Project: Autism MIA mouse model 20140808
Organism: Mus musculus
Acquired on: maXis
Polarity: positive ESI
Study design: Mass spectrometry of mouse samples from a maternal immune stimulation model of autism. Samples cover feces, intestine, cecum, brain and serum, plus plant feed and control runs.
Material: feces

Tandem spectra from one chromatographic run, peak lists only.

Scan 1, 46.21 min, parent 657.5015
abundant, above 33% of base peak: 234.1393 375.2690 495.4411 496.4549 654.5190 655.4833 655.5616 657.5003
less abundant, 8-33%: 49.0389 203.1086 317.2155 319.2237 319.2542 353.2504 365.2135 385.1589 522.3596 545.9708 562.3961 642.6067 653.4440 654.4503

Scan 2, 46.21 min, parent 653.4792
abundant, above 33% of base peak: 95.0839 164.0020 276.2225 317.2157 319.2183 335.0200 337.2804 337.3132 379.9319 438.3638 501.2036 506.2971 510.4508 510.4678 517.3725 639.3898 649.4347 650.4125 650.4241 650.4531 651.4411 653.4841

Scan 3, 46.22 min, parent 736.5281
abundant, above 33% of base peak: 184.0742 667.5215 732.4811 732.5123 733.5534 734.4291 734.4896 734.5375
less abundant, 8-33%: 144.0767 226.9628 327.1903 381.2885 430.9227 434.3472 474.0930 496.2758 531.4655 565.1959 695.1860 732.5773 733.4940 734.6130

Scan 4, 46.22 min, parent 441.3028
abundant, above 33% of base peak: 87.9761 107.0837 140.1419 160.1340 161.1346 174.0205 178.9602 188.1159 225.1153 231.2093 236.1273 239.1435 255.0258 293.0650 360.2336 380.2149 391.3022 403.2113 411.3373 423.1811 439.3010 439.3760

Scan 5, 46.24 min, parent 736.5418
abundant, above 33% of base peak: 184.0704 219.1643 667.5130 733.5345 734.5157 734.5604
less abundant, 8-33%: 158.1272 265.9784 326.1514 331.1802 412.2650 433.2768 537.5471 550.5005 561.2738 598.4934 599.1649 600.4993 668.5973 700.4433 722.5923 732.4672

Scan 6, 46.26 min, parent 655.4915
abundant, above 33% of base peak: 170.8479 183.1714 232.1359 485.3066 625.2589 652.4525 653.4708
less abundant, 8-33%: 120.9678 177.1214 257.2053 301.2153 306.1114 308.2686 339.2915 349.2676 350.3163 504.3120 511.4730 567.2866 572.5082 638.4479 651.4321

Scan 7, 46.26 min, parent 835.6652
abundant, above 33% of base peak: 146.9843 184.0687 207.9990 226.9451 651.5394 652.5298 831.5443 833.6047 835.6638
less abundant, 8-33%: 109.0972 120.0880 144.0861 147.0272 159.0888 172.1055 265.0101 294.9398 319.2184 367.1461 450.2793 653.5240 655.5577

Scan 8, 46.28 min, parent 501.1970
abundant, above 33% of base peak: 198.9727 204.1017 220.9668 226.9526 309.9366 365.2971 431.3566 432.3562 453.0012 467.3457 498.2135 498.3266 498.3955 499.3340 499.3666 499.4126
less abundant, 8-33%: 191.1114 202.1236 364.3097 453.3610 463.2410 463.3009

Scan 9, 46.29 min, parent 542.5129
abundant, above 33% of base peak: 249.1882 251.8823 270.2786 383.2958 473.3962 475.1327 511.3252 524.5042 542.5182
less abundant, 8-33%: 198.9788 229.7935 240.2610 252.2603 270.3256 373.2632 402.2955 406.9653 493.1843 501.1897 503.3306 512.3914 540.4565

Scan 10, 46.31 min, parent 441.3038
abundant, above 33% of base peak: 105.0725 121.1013 173.0210 305.1938 339.1965 371.1651 372.1545 372.1890 423.1972 439.3003 439.3342 441.3071
less abundant, 8-33%: 201.1635 218.8819 283.0990 332.2994 356.2966 375.2835 381.2041 429.2689 438.3970 439.2550

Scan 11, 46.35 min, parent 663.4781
abundant, above 33% of base peak: 184.0771 264.2628 265.1751 354.2468 421.2797 439.2018 523.4708 525.5034 576.4583 661.3948 661.4540 661.5113 663.4781
less abundant, 8-33%: 61.0301 82.9383 222.1300 255.2164 273.1709 411.2568 522.3008 576.5317 660.5090

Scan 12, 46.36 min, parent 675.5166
abundant, above 33% of base peak: 257.1355 259.2027 538.5146 607.4000 630.4715 657.5543 671.5152 671.5470 672.4915 672.5363 672.9297 673.4616 675.5076
less abundant, 8-33%: 101.1196 309.2894 316.2274 365.3923 599.4626 608.4933 671.5267 672.4571 673.4229
